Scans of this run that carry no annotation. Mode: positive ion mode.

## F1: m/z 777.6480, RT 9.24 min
777.6529:44 483.3919:14 466.3829:20 465.3797:100 447.3669:13 378.3091:43 203.1446:37 185.1341:90 140.1113:55 116.0743:58

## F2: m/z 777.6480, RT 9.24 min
777.6526:42 466.3825:33 465.3784:100 447.3675:18 379.3101:20 378.3065:62 203.1414:43 185.1321:72 140.1118:97 116.0735:78

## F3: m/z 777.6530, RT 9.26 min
777.6497:56 466.3873:16 465.3759:100 429.3550:10 378.3089:54 229.1273:12 203.1459:28 185.1319:60 140.1113:47 116.0730:47

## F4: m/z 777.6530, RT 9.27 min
777.6453:58 466.3853:30 465.3755:100 447.3664:24 379.3133:10 378.3087:63 203.1485:25 185.1351:57 140.1101:67 116.0746:52

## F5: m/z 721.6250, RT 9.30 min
721.6187:29 457.3732:38 440.3661:18 439.3608:92 421.3509:10 352.2921:62 203.1448:46 185.1334:100 140.1113:84 116.0739:62

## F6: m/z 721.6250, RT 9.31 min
721.6215:27 457.3755:41 440.3649:18 439.3623:98 353.2954:15 352.2912:60 203.1436:41 185.1339:100 140.1117:97 116.0748:57

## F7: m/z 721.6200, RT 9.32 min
721.6202:20 457.3710:35 440.3658:20 439.3611:93 421.3478:14 352.2908:52 203.1440:28 185.1333:100 140.1115:70 116.0744:58

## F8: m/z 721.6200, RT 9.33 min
721.6242:30 457.3730:37 440.3719:21 439.3618:93 421.3490:20 352.2908:53 203.1449:29 185.1339:100 140.1117:97 116.0739:71

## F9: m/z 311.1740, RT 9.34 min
162.1039:12 161.1005:100 146.0767:23 136.0513:5 135.0481:60 133.1053:4 118.0819:14 117.0734:4 115.0582:2 105.0741:4

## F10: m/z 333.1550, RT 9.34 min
228.0292:5 225.0503:11 209.0194:10 208.0377:9 207.0371:100 191.0084:44 131.0481:8 96.0962:5 95.0923:5 73.0491:9

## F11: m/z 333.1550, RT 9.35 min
225.0482:14 209.0153:9 207.0393:100 192.0064:14 191.0073:76 148.0868:3 123.1160:5 110.1121:5 95.0887:6 73.0499:6

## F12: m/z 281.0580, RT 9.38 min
267.0254:29 250.9700:39 248.9923:100 240.2754:63 205.0233:45 136.1242:25 135.1227:64 121.1050:94 109.0996:31 93.0715:29

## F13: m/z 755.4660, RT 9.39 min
755.4647:70 609.4066:34 464.3477:26 463.3482:100 462.3779:15 369.2949:32 360.2003:15 333.1258:16 315.1125:86 263.1447:26

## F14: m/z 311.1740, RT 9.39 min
162.1036:11 161.1006:100 146.0759:21 136.0482:6 135.0483:72 133.1042:4 118.0820:11 107.0535:6 105.0731:10 77.0417:5

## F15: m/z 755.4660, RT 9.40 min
755.4676:74 609.4070:37 464.3521:21 463.3466:100 462.3781:15 369.2988:38 360.2042:18 315.1137:81 270.2275:12 263.1414:16

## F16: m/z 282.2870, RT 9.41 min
107.0886:53 97.1041:61 97.0666:46 95.0890:69 93.0737:72 91.0576:36 83.0890:100 81.0734:72 79.0573:51 69.0732:58

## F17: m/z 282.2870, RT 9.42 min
240.2717:43 203.0089:21 149.1360:41 135.1208:50 125.0996:34 121.1048:49 111.0836:46 109.1049:55 107.0893:100 97.1055:20

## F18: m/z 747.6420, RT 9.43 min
747.6367:22 483.3885:43 466.3813:28 465.3788:90 447.3695:15 378.3072:52 203.1442:41 185.1333:100 140.1113:81 116.0740:67

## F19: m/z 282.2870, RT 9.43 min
121.1057:44 107.0888:72 97.1054:79 95.0889:90 93.0736:100 91.0563:60 83.0897:98 81.0730:75 79.0577:52 69.0735:77

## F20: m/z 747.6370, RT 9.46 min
747.6320:28 483.3897:41 466.3784:19 465.3772:100 447.3664:14 378.3082:51 203.1445:36 185.1338:91 140.1107:71 116.0745:58

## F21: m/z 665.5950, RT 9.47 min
411.3593:3 369.3183:6 352.2929:15 351.3098:12 333.2991:7 141.0703:4 116.0740:12 115.0905:100 97.0791:4 70.0689:13

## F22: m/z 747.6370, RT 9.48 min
747.6372:31 483.3925:38 466.3814:24 465.3790:77 447.3660:17 378.3102:49 203.1445:35 185.1344:100 140.1125:87 116.0751:53

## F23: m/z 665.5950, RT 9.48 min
369.3201:7 353.2985:3 352.2947:13 351.3094:12 333.2985:9 121.1040:4 116.0752:17 115.0904:100 97.0812:4 70.0684:15

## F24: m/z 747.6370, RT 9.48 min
747.6353:22 483.3872:28 466.3811:17 465.3772:76 447.3634:14 378.3071:34 203.1429:41 185.1335:100 140.1128:87 116.0735:54

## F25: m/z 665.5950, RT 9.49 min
369.3192:6 353.2918:3 352.2940:15 351.3080:10 333.2971:7 116.0939:4 116.0747:14 115.0904:100 97.0785:3 70.0682:13

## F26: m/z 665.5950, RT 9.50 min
369.3196:4 352.2944:13 351.3074:10 333.2969:7 305.2989:3 237.2260:4 116.0943:3 116.0753:11 115.0902:100 70.0686:13

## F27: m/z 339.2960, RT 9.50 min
161.0968:32 149.1017:100 121.0682:69 107.0890:30 97.1005:23 95.0894:45 93.0729:45 81.0742:37 79.0585:57 69.0719:24

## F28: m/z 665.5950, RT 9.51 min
369.3174:5 353.3000:4 352.2953:17 351.3075:11 333.2968:8 237.2280:3 116.0933:5 116.0747:15 115.0903:100 70.0682:14

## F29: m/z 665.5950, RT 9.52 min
370.3237:2 369.3180:4 352.2955:17 351.3077:12 333.2976:9 133.1005:3 116.0941:5 116.0752:15 115.0904:100 70.0691:11

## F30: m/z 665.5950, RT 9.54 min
369.3266:4 353.2942:4 352.2930:17 351.3058:14 333.2979:6 237.2269:4 133.1021:4 116.0744:9 115.0903:100 70.0686:9

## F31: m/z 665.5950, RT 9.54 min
369.3194:6 352.2942:17 351.3080:10 333.2985:8 237.2292:3 133.1005:3 116.0934:5 116.0745:12 115.0902:100 70.0679:12

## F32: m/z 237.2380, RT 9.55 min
155.8645:11 147.0105:6 138.9511:7 136.0590:11 136.0434:7 100.0814:6 81.0734:9 79.0572:13 69.0487:100 69.0406:20

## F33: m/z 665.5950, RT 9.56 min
369.3112:4 353.2969:4 352.2903:19 351.3048:7 333.2989:7 305.3026:4 133.1016:3 116.0744:15 115.0903:100 70.0682:15

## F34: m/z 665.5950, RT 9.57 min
369.3201:5 352.2957:15 351.3085:9 334.2994:4 333.2970:9 116.0762:14 115.0902:100 113.0738:5 95.0878:5 70.0683:13

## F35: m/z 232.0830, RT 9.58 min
232.0823:14 204.0844:20 203.0784:66 202.0710:14 177.0717:36 176.0667:100 175.0588:7 152.0619:9 151.0580:39 150.0492:8

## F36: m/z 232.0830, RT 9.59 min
232.0813:13 204.0846:27 203.0788:68 202.0704:11 177.0719:46 176.0667:100 175.0605:6 152.0638:8 151.0586:40 150.0501:6

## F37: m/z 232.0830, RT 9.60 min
232.0820:13 204.0849:28 203.0785:70 202.0703:12 178.0760:6 177.0715:45 176.0669:100 152.0638:7 151.0588:40 150.0507:7

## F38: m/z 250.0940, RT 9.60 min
232.0821:15 204.0850:62 203.0784:100 202.0705:16 178.0804:26 177.0727:60 176.0667:93 151.0585:34 105.0375:15 77.0420:11

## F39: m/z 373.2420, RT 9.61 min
373.2462:100 370.0741:5 357.2099:9 229.1249:10 159.8726:11 119.0568:4 115.0756:7 105.0754:9 93.0715:4 77.0439:5

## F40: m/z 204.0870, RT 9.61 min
204.0854:72 202.0699:34 201.0621:13 178.0842:10 177.0700:59 176.0661:100 175.0590:16 152.0654:15 151.0587:40 150.0506:16

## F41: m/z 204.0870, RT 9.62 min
204.0854:73 202.0692:30 201.0623:16 178.0760:15 177.0703:57 176.0663:100 175.0598:16 152.0644:14 151.0582:38 150.0506:14

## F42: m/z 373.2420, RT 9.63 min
373.2425:100 288.2812:10 256.1268:6 229.1254:12 181.0731:5 149.1163:5 149.0269:5 120.0844:11 106.0908:5 91.0596:16

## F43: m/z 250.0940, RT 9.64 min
232.0821:16 204.0850:67 203.0786:100 202.0702:14 178.0802:27 177.0726:60 176.0671:90 151.0586:33 105.0375:16 77.0419:12

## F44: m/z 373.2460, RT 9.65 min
373.2476:100 354.3378:4 229.1236:19 204.0894:6 191.0876:11 190.0859:7 142.1342:5 92.0605:5 91.0587:16 88.0814:6

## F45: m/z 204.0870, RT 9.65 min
204.0849:76 202.0694:27 201.0629:16 178.0791:15 177.0693:51 176.0662:100 175.0595:17 152.0669:14 151.0586:46 150.0512:13

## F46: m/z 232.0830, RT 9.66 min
232.0808:12 204.0851:30 203.0782:70 202.0692:11 178.0779:5 177.0716:38 176.0670:100 151.0584:35 150.0502:6 126.0377:5

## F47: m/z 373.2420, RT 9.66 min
373.2401:100 251.0207:7 229.1221:18 220.1339:6 205.0129:11 159.0412:5 106.0893:17 91.0562:21 88.0807:10 65.9687:6

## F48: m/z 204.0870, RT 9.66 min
204.0856:91 202.0722:36 201.0642:15 178.0751:21 177.0703:53 176.0667:100 175.0586:14 152.0632:17 151.0572:32 150.0497:17

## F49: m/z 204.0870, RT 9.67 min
204.0864:72 202.0714:40 201.0615:17 178.0819:17 177.0693:60 176.0663:100 175.0567:14 152.0648:16 151.0576:37 150.0501:11

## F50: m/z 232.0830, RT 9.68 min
232.0824:11 204.0852:27 203.0783:59 202.0699:10 178.0754:6 177.0721:36 176.0669:100 175.0566:5 151.0585:38 150.0513:8

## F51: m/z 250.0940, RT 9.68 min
232.0809:13 204.0854:67 203.0790:100 202.0717:12 178.0804:21 177.0726:60 176.0668:97 151.0587:34 105.0370:15 77.0424:9

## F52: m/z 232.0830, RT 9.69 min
232.0845:10 204.0848:31 203.0786:69 202.0703:10 178.0797:7 177.0723:42 176.0672:100 175.0552:8 151.0600:35 150.0488:7

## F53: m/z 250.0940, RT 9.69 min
232.0835:15 205.0893:10 204.0861:62 203.0783:100 202.0714:16 178.0816:21 177.0735:53 176.0673:97 151.0592:27 105.0367:23

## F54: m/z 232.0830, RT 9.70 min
232.0837:19 204.0851:32 203.0789:87 202.0708:27 201.0649:9 178.0768:10 177.0739:55 176.0672:100 152.0659:12 151.0600:48

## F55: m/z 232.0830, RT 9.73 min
204.0907:12 204.0742:12 203.0807:50 202.0708:16 178.0823:13 177.0714:62 176.0672:100 175.0592:8 152.0648:11 151.0594:30

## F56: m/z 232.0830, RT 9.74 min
232.0827:11 204.0847:26 203.0797:93 202.0673:15 177.0690:24 176.0668:100 154.0245:10 151.0590:67 115.0506:12 100.0229:9

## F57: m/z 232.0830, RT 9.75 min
232.0840:7 204.0831:36 203.0792:60 202.0701:15 201.0742:11 177.0642:18 176.0676:100 151.0579:27 126.0366:11 110.0767:9

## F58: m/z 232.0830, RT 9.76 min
204.0824:34 203.0784:59 202.0751:11 178.0690:10 177.0825:10 177.0706:49 176.0640:100 151.0600:48 150.0489:12 127.0586:9

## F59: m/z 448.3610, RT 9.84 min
185.0986:21 167.0866:3 157.1028:5 156.0815:5 139.0745:4 138.0704:100 95.0641:5 83.0891:2 81.0479:17 70.0674:4

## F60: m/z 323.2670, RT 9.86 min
179.1470:33 123.0842:81 109.0667:43 107.0892:71 105.0721:29 95.0891:100 93.0733:29 91.0574:39 81.0734:27 79.0569:35

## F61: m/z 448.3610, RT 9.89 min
185.0937:11 156.0791:3 139.0891:3 139.0745:9 138.0709:100 125.0632:2 95.0867:3 95.0647:4 81.0479:13 70.0676:3

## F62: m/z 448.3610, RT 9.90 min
448.3671:3 185.0989:14 156.0798:3 149.0789:2 148.1255:2 139.0753:6 138.0708:100 95.0847:2 95.0652:5 81.0479:13

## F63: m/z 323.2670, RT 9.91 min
179.1483:26 123.0827:43 119.0876:33 109.0688:36 107.0889:69 105.0735:32 95.0886:100 93.0741:76 91.0586:53 81.0725:44

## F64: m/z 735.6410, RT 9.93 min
735.6371:29 457.3736:43 440.3640:19 439.3633:96 353.2968:15 352.2913:57 203.1451:35 185.1335:90 140.1108:100 116.0743:52

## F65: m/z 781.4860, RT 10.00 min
781.4856:65 636.4331:9 635.4220:31 557.3063:17 490.3630:22 489.3647:100 411.2420:7 333.1310:6 315.1119:70 265.1833:20

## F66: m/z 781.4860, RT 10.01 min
781.4860:73 636.4241:9 635.4282:39 557.3015:23 490.3676:29 489.3650:100 411.2413:11 333.1303:10 315.1119:76 265.1843:25

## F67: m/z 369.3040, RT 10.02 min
369.3067:100 324.3319:11 159.0808:12 144.0734:21 143.0769:27 135.0957:12 132.0870:14 73.0494:13 70.0667:11 67.0583:11

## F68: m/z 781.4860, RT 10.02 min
781.4884:85 636.4270:13 635.4244:38 557.3051:23 490.3690:22 489.3659:100 411.2456:8 333.1253:10 315.1127:62 265.1837:22

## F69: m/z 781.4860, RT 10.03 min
781.4843:62 635.4255:44 557.3036:17 490.3710:22 489.3653:100 411.2406:11 333.1232:10 316.1175:9 315.1107:56 265.1837:19

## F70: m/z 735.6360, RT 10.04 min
735.6395:28 457.3741:47 440.3647:21 439.3628:100 353.2975:14 352.2932:57 203.1452:36 185.1341:78 140.1111:99 116.0748:63

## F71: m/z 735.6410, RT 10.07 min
735.6337:40 677.5114:18 457.3706:38 440.3623:44 439.3622:100 352.2929:71 203.1412:37 185.1345:77 140.1114:80 116.0745:73

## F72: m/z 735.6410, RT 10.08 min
458.3739:16 457.3742:37 440.3622:34 439.3617:100 421.3513:23 352.2924:51 203.1436:41 185.1321:83 140.1117:92 116.0732:81

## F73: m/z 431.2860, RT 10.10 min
431.2862:100 331.1632:2 229.1234:3 184.9561:4 138.9886:10 138.0683:3 131.0874:3 120.9758:6 95.0882:2 79.0598:2

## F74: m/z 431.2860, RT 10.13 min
431.2872:100 412.3146:4 177.9718:8 159.9730:4 154.9925:10 152.0801:8 143.0945:4 138.0708:23 120.9827:6 110.1025:9

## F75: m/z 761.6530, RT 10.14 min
761.6545:22 483.3883:36 466.3800:28 465.3788:100 447.3677:16 378.3080:51 203.1461:39 185.1337:92 140.1114:69 116.0744:56

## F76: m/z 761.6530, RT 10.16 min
761.6565:36 483.3870:40 466.3792:25 465.3788:94 447.3663:21 378.3105:49 203.1452:38 185.1337:100 140.1111:72 116.0743:62

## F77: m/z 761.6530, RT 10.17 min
761.6576:32 483.3893:43 466.3852:21 465.3803:100 378.3079:52 229.1240:13 203.1440:38 185.1329:93 140.1113:97 116.0748:55

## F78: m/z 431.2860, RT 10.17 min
431.2858:100 199.1478:5 156.0586:6 154.9832:6 151.0885:12 149.0264:8 145.1077:8 138.9937:18 121.9837:5 108.0731:8

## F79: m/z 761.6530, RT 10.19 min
761.6547:40 483.3880:51 466.3759:42 465.3779:100 378.3070:53 203.1442:57 185.1334:100 147.0685:28 140.1120:98 116.0748:76

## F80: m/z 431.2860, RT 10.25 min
431.2862:100 287.1644:52 229.1267:10 218.0459:5 196.0772:5 177.1150:5 138.9919:8 121.9760:5 120.9822:15 91.0627:5

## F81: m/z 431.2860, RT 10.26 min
431.2847:100 326.9720:4 288.1693:2 287.1708:17 174.1125:2 149.0254:2 138.9946:3 109.1053:2 95.0911:2 91.0610:4

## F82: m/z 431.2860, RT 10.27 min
431.2843:100 415.2632:1 326.9689:2 289.1801:2 288.1678:3 287.1686:29 283.1768:1 229.1224:4 151.0271:1 149.0300:3

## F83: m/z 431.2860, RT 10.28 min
431.2863:100 289.1757:2 288.1713:6 287.1691:30 229.1274:2 154.9918:1 151.0905:1 149.0259:1 133.0819:1 91.0583:1

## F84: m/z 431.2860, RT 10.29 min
431.2849:100 288.1696:6 287.1675:42 247.1328:1 229.1295:3

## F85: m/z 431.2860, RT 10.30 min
431.2868:100 288.1753:5 287.1688:42 229.1257:1 138.9877:1 91.0589:3

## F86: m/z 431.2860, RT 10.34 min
431.2835:100 288.1715:6 287.1675:43 247.1402:1 229.1236:3

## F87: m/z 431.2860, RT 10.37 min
431.2867:100 302.0618:1 288.1710:5 287.1693:44 274.0597:1 267.0906:1 266.0865:2 229.1278:2 149.0287:5 91.0580:2

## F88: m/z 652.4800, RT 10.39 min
635.4637:9 616.4600:8 284.2737:12 283.2688:100 142.0299:11 126.0353:23 109.0043:14 95.0511:12 81.0741:11 67.0577:16

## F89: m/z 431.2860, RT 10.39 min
431.2856:100 302.0603:5 301.0564:5 300.0505:5 288.1720:5 287.1671:40 286.0352:5 274.0681:5 266.0901:6 149.0281:26

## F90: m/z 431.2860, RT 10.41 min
431.2841:100 302.0625:9 300.0493:8 288.1715:5 287.1678:38 286.0342:8 274.0679:8 266.0868:12 252.0724:6 149.0275:35

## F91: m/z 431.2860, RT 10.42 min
431.2861:100 302.0614:14 300.0450:7 288.1713:6 287.1687:41 286.0320:9 274.0692:17 266.0850:11 252.0731:13 149.0277:55

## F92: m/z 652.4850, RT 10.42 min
595.2038:21 419.3099:22 283.2693:100 270.2866:47 203.1770:20 201.1654:19 191.1884:21 131.0912:19 109.1064:51 107.0891:25

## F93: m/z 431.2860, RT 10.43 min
431.2850:100 302.0688:10 300.0499:12 287.1677:37 286.0337:14 274.0695:13 266.0898:19 252.0730:13 238.0950:7 149.0275:72

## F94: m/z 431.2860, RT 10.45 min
431.2873:89 302.0602:29 300.0419:17 288.1766:10 287.1669:28 286.0302:10 249.0931:13 238.0921:10 149.0273:100 77.0423:12

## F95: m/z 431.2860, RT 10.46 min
431.2851:100 300.0449:22 287.1721:56 286.0306:15 274.0549:21 266.0841:28 252.0740:11 221.0955:10 149.0297:60 138.9923:13

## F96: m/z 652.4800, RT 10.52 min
616.4691:28 270.2862:100 217.1975:47 211.0988:29 191.1713:35 174.1433:27 163.1539:63 121.1047:27 113.0657:31 67.0503:34

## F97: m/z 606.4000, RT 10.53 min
606.4058:100 463.3048:1 442.3127:1 335.1890:2 324.2192:1 283.2684:6 173.1226:1 121.0588:3 95.0907:1 89.0653:1

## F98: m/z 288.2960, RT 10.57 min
288.2987:19 270.2923:10 203.0771:6 160.1190:7 146.0849:6 133.1053:5 126.0668:5 106.0879:51 88.0791:100 70.0633:6

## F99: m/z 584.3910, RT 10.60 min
584.3906:100 549.6278:1 539.3505:1 399.2217:1 332.3109:3 284.9680:1 283.2723:4 254.2429:3 177.1282:1 89.0692:2

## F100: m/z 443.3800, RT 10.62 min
163.1534:77 135.1211:58 121.1053:100 107.0891:94 97.1038:59 97.0683:64 95.0890:88 93.0730:97 83.0889:87 81.0734:60

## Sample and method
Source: Burkholderia glumae
Instrument: Xevo G2 Q-Tof
Preparation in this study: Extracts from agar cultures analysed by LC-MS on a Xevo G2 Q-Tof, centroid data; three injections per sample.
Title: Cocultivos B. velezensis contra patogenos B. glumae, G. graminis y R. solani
